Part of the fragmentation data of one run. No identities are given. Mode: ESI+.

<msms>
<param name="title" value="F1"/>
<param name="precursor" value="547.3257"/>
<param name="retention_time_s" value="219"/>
<mz>185.1244 233.0791 245.0789 297.1614 298.1708 307.1462 337.1071 338.1062 339.1724 545.2661</mz>
<int>11 24 9 11 18 10 100 30 10 10</int>
</msms>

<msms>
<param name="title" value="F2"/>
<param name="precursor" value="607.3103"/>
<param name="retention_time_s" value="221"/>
<mz>180.1019 181.1043 301.1555 303.1704 315.1337 317.1492 318.1526 337.1032 482.2264 607.3190</mz>
<int>92 14 22 47 29 100 22 15 16 55</int>
</msms>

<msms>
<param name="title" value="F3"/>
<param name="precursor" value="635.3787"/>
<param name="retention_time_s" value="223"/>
<mz>180.0997 301.1476 307.2022 329.1815 330.1848 365.1296 366.1381 468.2504 593.3371 633.3196</mz>
<int>12 12 10 100 36 9 10 25 19 10</int>
</msms>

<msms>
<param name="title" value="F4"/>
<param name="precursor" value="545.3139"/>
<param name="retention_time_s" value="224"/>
<mz>225.1416 272.1519 297.1593 298.1629 299.1647 337.1056 338.1066 420.2268 422.2393 545.3129</mz>
<int>17 25 25 39 14 100 11 19 31 85</int>
</msms>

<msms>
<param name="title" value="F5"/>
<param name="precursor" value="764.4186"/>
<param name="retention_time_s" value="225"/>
<mz>180.1013 181.0996 303.1659 305.1800 332.1837 335.1623 460.2468 461.2473 564.3230 764.4233</mz>
<int>100 8 10 8 16 11 57 13 9 19</int>
</msms>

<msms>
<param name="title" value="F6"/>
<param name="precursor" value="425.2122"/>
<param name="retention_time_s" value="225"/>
<mz>123.0379 136.0776 180.1060 193.1261 208.0452 301.2018 422.2248 423.1903 423.2293 425.2160</mz>
<int>14 15 17 16 13 24 16 42 32 100</int>
</msms>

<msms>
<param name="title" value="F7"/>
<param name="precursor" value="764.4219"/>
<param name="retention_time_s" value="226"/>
<mz>168.0635 180.1003 205.1052 301.1573 303.1807 335.1680 373.2124 460.2458 461.2512 764.4288</mz>
<int>16 100 16 16 14 15 16 71 18 36</int>
</msms>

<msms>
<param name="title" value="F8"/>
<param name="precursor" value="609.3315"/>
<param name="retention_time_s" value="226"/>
<mz>164.0693 180.1021 181.1039 301.1491 303.1706 304.1736 484.2473 486.2518 607.3207 609.3286</mz>
<int>7 93 12 8 100 19 15 7 26 22</int>
</msms>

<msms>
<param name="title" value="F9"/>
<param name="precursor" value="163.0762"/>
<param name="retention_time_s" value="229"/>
<mz>91.0578 98.9862 105.0335 117.9847 119.0846 121.0690 126.0469 137.0587 160.0739 163.0745</mz>
<int>4 3 68 4 4 4 4 8 5 100</int>
</msms>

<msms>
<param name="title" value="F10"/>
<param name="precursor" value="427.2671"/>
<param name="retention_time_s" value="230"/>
<mz>143.0878 199.1565 255.1586 287.1896 372.2677 395.2540 404.1021 408.6900 425.2068 427.2657</mz>
<int>10 9 13 10 10 13 10 10 17 100</int>
</msms>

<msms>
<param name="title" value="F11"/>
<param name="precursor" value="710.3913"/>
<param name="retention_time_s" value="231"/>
<mz>293.1273 365.1344 366.1487 458.1973 459.2164 460.2231 585.3109 586.3095 708.3904 710.3924</mz>
<int>13 23 10 7 10 20 28 14 8 100</int>
</msms>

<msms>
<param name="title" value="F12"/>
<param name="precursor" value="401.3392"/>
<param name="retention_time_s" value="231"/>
<mz>108.0449 131.0884 135.0289 168.1042 257.1340 366.2985 385.2484 399.2390 399.3289 401.3371</mz>
<int>15 22 13 16 15 20 18 25 46 100</int>
</msms>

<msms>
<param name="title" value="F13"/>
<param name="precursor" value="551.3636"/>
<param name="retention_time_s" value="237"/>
<mz>299.1771 300.1815 301.1881 302.1921 424.2620 425.2715 426.2731 427.2782 549.3445 551.3591</mz>
<int>40 51 52 9 15 14 38 10 100 58</int>
</msms>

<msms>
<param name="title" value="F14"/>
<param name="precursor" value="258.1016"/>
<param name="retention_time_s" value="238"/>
<mz>105.0340 117.0901 160.9893 163.0752 164.0773 179.0016 197.0139 206.0856 215.0248 258.1014</mz>
<int>63 40 45 67 69 41 47 24 81 100</int>
</msms>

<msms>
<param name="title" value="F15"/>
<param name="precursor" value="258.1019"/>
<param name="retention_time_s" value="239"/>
<mz>105.0340 125.0583 149.0772 163.0770 164.0820 179.0011 206.0903 207.0565 248.1124 258.0992</mz>
<int>37 32 25 100 45 32 31 23 25 74</int>
</msms>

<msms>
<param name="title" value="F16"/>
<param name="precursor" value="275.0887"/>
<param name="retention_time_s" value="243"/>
<mz>123.0841 134.1033 150.0923 171.0798 225.0364 233.1055 239.0692 243.0909 273.2153 275.0859</mz>
<int>9 9 7 8 12 9 9 9 7 100</int>
</msms>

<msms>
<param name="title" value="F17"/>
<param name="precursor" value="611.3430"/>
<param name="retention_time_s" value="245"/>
<mz>150.0904 166.0868 168.1011 180.0985 275.1751 291.1747 293.1863 294.1913 609.3327 611.3465</mz>
<int>57 10 100 21 41 15 98 12 16 80</int>
</msms>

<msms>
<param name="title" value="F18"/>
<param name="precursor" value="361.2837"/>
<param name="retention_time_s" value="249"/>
<mz>105.0335 119.0842 151.0741 163.0757 164.0742 171.1177 273.1880 342.2497 359.2336 361.2865</mz>
<int>21 7 7 100 7 8 7 11 7 50</int>
</msms>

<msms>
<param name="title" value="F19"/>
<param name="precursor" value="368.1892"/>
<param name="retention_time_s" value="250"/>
<mz>109.0653 109.1034 116.0693 132.0065 149.0583 308.1697 322.1801 323.1897 366.1382 368.1920</mz>
<int>11 8 9 10 10 19 28 10 57 100</int>
</msms>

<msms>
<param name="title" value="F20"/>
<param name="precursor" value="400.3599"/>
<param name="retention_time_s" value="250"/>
<mz>139.0760 167.1086 168.1011 180.0999 207.1397 215.0236 363.2944 381.3074 398.3422 400.3578</mz>
<int>2 2 8 9 3 4 2 3 25 100</int>
</msms>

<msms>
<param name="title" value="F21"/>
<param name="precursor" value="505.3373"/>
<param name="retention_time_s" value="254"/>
<mz>103.1255 177.0232 185.1333 227.1779 349.1483 470.3364 485.2969 503.2959 503.3371 505.3304</mz>
<int>6 6 7 6 10 6 6 9 8 100</int>
</msms>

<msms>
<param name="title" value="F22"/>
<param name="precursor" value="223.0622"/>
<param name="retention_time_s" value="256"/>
<mz>93.0682 105.0323 125.0992 130.0638 134.0909 176.9809 189.1254 207.0367 208.0257 223.0625</mz>
<int>28 41 34 24 33 29 27 60 28 100</int>
</msms>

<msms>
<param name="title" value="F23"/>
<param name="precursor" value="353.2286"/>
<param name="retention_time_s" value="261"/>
<mz>119.0853 175.1461 257.0692 297.2460 335.2978 340.0471 341.1707 351.1742 351.2086 353.2281</mz>
<int>6 11 5 7 5 8 6 9 37 100</int>
</msms>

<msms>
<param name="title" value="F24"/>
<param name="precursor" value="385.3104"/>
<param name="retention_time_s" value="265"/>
<mz>145.0996 323.2810 348.2190 350.3036 365.3145 367.2609 367.3317 383.2540 383.3235 385.3156</mz>
<int>22 23 20 29 21 21 24 29 17 100</int>
</msms>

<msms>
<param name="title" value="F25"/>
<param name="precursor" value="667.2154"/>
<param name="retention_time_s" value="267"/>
<mz>335.1718 337.1021 337.1998 338.1073 353.0443 353.0997 354.1024 355.1046 665.3508 665.4039</mz>
<int>4 45 5 12 6 100 25 6 4 4</int>
</msms>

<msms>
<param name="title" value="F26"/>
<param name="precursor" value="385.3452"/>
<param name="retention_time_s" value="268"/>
<mz>83.0846 113.0607 145.0981 322.3154 350.3059 351.3087 367.3316 368.3393 369.3327 385.3418</mz>
<int>9 8 9 9 26 13 100 23 11 37</int>
</msms>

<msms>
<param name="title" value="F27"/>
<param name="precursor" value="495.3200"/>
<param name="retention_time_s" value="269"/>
<mz>123.0780 148.0763 149.1022 233.0792 477.3116 478.3053 492.3009 493.2384 493.2745 495.3192</mz>
<int>12 11 10 10 20 13 11 14 15 100</int>
</msms>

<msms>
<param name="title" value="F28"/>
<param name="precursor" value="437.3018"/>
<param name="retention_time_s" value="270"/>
<mz>121.0973 144.0815 145.0862 204.1751 267.2114 271.1987 355.2611 435.2330 435.2720 437.2976</mz>
<int>17 31 13 25 18 16 25 35 100 85</int>
</msms>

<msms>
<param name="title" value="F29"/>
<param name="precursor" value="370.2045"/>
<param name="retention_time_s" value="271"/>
<mz>132.0109 159.1173 185.1325 199.1491 213.1652 239.1815 310.1835 324.2026 355.2638 370.2065</mz>
<int>23 10 7 6 6 7 13 15 47 100</int>
</msms>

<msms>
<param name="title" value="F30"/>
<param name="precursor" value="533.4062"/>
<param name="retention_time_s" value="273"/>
<mz>158.0932 175.1209 215.1791 477.2849 496.3342 498.3760 531.2518 531.3049 531.3444 533.4047</mz>
<int>3 9 3 3 4 3 4 4 3 100</int>
</msms>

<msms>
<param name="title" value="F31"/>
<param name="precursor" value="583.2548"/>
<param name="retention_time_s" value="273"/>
<mz>135.0893 180.0987 297.1222 298.1299 299.1427 365.1338 463.2665 580.3098 581.3319 583.2576</mz>
<int>7 13 46 8 7 10 10 9 8 100</int>
</msms>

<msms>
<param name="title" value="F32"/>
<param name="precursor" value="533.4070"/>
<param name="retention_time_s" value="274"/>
<mz>123.0464 147.1173 158.0924 175.1237 391.1776 530.3010 531.2576 531.2987 531.3660 533.4057</mz>
<int>3 3 5 6 4 4 3 9 5 100</int>
</msms>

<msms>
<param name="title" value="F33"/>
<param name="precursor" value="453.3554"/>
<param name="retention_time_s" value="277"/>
<mz>109.1022 157.1012 175.1461 201.1609 213.1637 253.1958 399.3250 400.3279 417.3354 418.3382</mz>
<int>20 21 21 17 29 18 97 23 100 37</int>
</msms>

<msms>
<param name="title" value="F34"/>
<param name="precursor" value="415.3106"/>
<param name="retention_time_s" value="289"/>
<mz>119.0846 121.1011 147.1172 201.1600 241.1977 357.2761 358.2850 413.1846 413.2634 413.2915</mz>
<int>24 22 22 28 18 100 39 25 61 34</int>
</msms>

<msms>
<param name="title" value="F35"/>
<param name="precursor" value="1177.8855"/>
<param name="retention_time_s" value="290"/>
<mz>243.2105 339.2681 357.2786 358.2822 375.2893 376.2927 749.5727 750.5746 785.5925 786.5969</mz>
<int>3 5 100 25 25 6 13 7 7 4</int>
</msms>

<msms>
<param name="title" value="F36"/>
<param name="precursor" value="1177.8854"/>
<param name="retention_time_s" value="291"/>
<mz>339.2694 357.2787 358.2819 359.2855 375.2889 376.2939 749.5709 750.5733 785.5914 786.5987</mz>
<int>6 100 27 3 28 6 17 10 9 4</int>
</msms>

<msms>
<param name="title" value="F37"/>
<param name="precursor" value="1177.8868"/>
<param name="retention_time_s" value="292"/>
<mz>339.2654 357.2784 358.2825 375.2882 376.2927 749.5698 750.5765 751.5732 785.5925 786.5936</mz>
<int>5 100 25 30 7 18 10 4 8 4</int>
</msms>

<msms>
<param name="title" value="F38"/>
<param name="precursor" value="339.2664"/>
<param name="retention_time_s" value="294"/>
<mz>159.1153 321.2558 337.0665 337.1046 337.2254 339.2691</mz>
<int>3 3 3 100 2 13</int>
</msms>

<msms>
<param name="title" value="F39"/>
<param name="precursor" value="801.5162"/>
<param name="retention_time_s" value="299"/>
<mz>309.2581 355.2632 373.2742 391.2844 408.3106 411.2510 412.2538 413.2665 414.2702 431.2744</mz>
<int>4 5 5 11 6 54 15 100 25 4</int>
</msms>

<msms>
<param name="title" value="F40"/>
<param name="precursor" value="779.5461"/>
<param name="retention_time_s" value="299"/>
<mz>309.2582 337.2522 355.2633 356.2668 371.2577 373.2738 374.2773 389.2688 391.2843 392.2881</mz>
<int>37 17 45 13 25 51 14 22 100 22</int>
</msms>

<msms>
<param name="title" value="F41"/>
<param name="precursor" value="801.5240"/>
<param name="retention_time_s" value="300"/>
<mz>373.2716 391.2831 411.2505 412.2535 413.2654 414.2690 415.2706 604.3892 799.5132 801.5263</mz>
<int>3 6 100 24 88 21 3 3 3 8</int>
</msms>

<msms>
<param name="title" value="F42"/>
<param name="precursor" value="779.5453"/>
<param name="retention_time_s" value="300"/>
<mz>309.2557 325.2516 337.2526 355.2646 371.2589 372.2614 373.2726 389.2679 391.2835 392.2904</mz>
<int>29 12 11 46 40 15 45 36 100 24</int>
</msms>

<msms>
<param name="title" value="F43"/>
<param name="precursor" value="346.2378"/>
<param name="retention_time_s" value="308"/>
<mz>95.0830 109.0989 123.0432 146.0093 149.0636 163.0751 164.0779 213.1204 224.2059 346.2345</mz>
<int>8 10 28 12 19 12 22 11 10 100</int>
</msms>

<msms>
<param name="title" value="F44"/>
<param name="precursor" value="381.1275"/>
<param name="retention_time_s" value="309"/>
<mz>138.0555 165.0909 243.2185 259.0889 304.1595 373.6816 379.2056 379.2420 379.2930 381.1327</mz>
<int>7 10 7 11 8 8 8 11 10 100</int>
</msms>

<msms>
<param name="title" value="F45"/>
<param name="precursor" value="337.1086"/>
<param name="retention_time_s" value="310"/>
<mz>247.1529 279.9692 335.2185 337.1042</mz>
<int>1 1 11 100</int>
</msms>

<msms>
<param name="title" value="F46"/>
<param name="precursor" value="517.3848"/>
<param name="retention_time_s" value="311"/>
<mz>147.1167 203.1403 256.1929 449.3397 487.3663 499.3775 511.2519 514.2914 515.3207 517.3853</mz>
<int>13 13 10 12 11 12 12 15 24 100</int>
</msms>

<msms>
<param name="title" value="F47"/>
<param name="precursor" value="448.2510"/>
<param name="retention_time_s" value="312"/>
<mz>93.0707 116.0736 132.0098 159.1193 162.1338 172.1217 192.0324 445.2578 446.2308 448.2519</mz>
<int>13 8 10 7 7 7 9 9 8 100</int>
</msms>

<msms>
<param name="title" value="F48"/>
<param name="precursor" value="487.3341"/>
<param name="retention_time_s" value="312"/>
<mz>119.0817 187.1481 289.1375 321.2583 357.2827 469.3336 470.3743 471.3655 485.3538 487.3284</mz>
<int>16 13 13 12 10 14 11 19 12 100</int>
</msms>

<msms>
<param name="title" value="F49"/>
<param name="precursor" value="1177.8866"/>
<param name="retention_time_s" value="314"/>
<mz>215.1792 339.2681 357.2791 358.2820 359.2852 375.2891 376.2928 785.5937 786.5967 787.6000</mz>
<int>3 8 100 33 4 16 4 42 26 7</int>
</msms>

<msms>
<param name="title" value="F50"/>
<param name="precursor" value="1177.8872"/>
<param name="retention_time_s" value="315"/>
<mz>215.1793 339.2680 357.2792 358.2823 359.2856 375.2895 376.2929 785.5941 786.5974 787.6006</mz>
<int>4 9 100 36 4 17 4 44 28 8</int>
</msms>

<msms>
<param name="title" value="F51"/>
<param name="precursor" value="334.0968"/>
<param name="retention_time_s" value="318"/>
<mz>105.0334 149.0597 150.0628 197.0124 215.0226 334.0978</mz>
<int>11 100 15 3 2 20</int>
</msms>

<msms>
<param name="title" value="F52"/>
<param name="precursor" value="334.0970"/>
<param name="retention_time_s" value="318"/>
<mz>105.0333 149.0597 150.0629 179.0023 215.0223 334.0957</mz>
<int>11 100 15 2 2 16</int>
</msms>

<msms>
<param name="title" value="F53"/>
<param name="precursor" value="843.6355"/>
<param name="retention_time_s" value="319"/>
<mz>357.2808 397.3108 398.3143 413.3033 415.3214 416.3218 433.3322 451.0553 825.6246 843.6346</mz>
<int>16 100 30 9 95 20 6 5 5 15</int>
</msms>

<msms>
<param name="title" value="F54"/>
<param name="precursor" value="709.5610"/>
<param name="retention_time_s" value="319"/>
<mz>149.0595 150.0625 263.2361 281.2470 299.2572 315.1224 316.1244 317.2684 357.2781 358.2809</mz>
<int>100 12 3 10 12 16 3 6 14 4</int>
</msms>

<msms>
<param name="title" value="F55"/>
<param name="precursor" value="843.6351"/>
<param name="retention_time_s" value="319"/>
<mz>199.1459 357.2794 397.3094 398.3125 415.3213 416.3242 417.3303 433.3321 451.0518 843.6301</mz>
<int>7 16 100 32 79 30 6 6 6 15</int>
</msms>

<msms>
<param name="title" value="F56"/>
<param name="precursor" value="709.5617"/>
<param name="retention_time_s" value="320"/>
<mz>149.0594 150.0630 263.2352 281.2475 299.2583 300.2606 315.1224 317.2672 357.2785 358.2826</mz>
<int>100 9 5 24 32 8 12 14 39 9</int>
</msms>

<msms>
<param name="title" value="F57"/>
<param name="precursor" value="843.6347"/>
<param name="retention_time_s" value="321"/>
<mz>215.1792 357.2779 358.2840 397.3102 398.3138 413.3051 415.3215 416.3236 433.3295 843.6371</mz>
<int>6 14 7 100 37 8 79 31 6 13</int>
</msms>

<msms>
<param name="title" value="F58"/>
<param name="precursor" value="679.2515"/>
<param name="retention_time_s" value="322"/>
<mz>193.0874 337.1046 338.1065 365.1353 365.2276 366.1418 415.3247 677.4412</mz>
<int>2 50 13 100 3 25 2 6</int>
</msms>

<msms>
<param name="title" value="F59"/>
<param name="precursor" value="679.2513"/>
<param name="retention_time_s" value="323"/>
<mz>337.1050 338.1107 363.2128 365.1353 365.2113 366.1406 367.1509 677.3555 677.4485</mz>
<int>56 9 2 100 3 20 4 2 3</int>
</msms>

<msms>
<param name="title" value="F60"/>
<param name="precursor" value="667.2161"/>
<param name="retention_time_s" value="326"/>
<mz>233.0782 337.1049 337.2333 338.1085 339.2493 353.0975 355.2148 371.2131 373.2274 391.2358</mz>
<int>7 100 11 19 17 14 12 4 18 6</int>
</msms>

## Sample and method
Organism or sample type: Homo sapiens
Instrument: maXis
Study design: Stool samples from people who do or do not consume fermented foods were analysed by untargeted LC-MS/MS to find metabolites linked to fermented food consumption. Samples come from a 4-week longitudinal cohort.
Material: feces
Data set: Danone fermentation study
Tags: fecal, fermentation, fermented foods
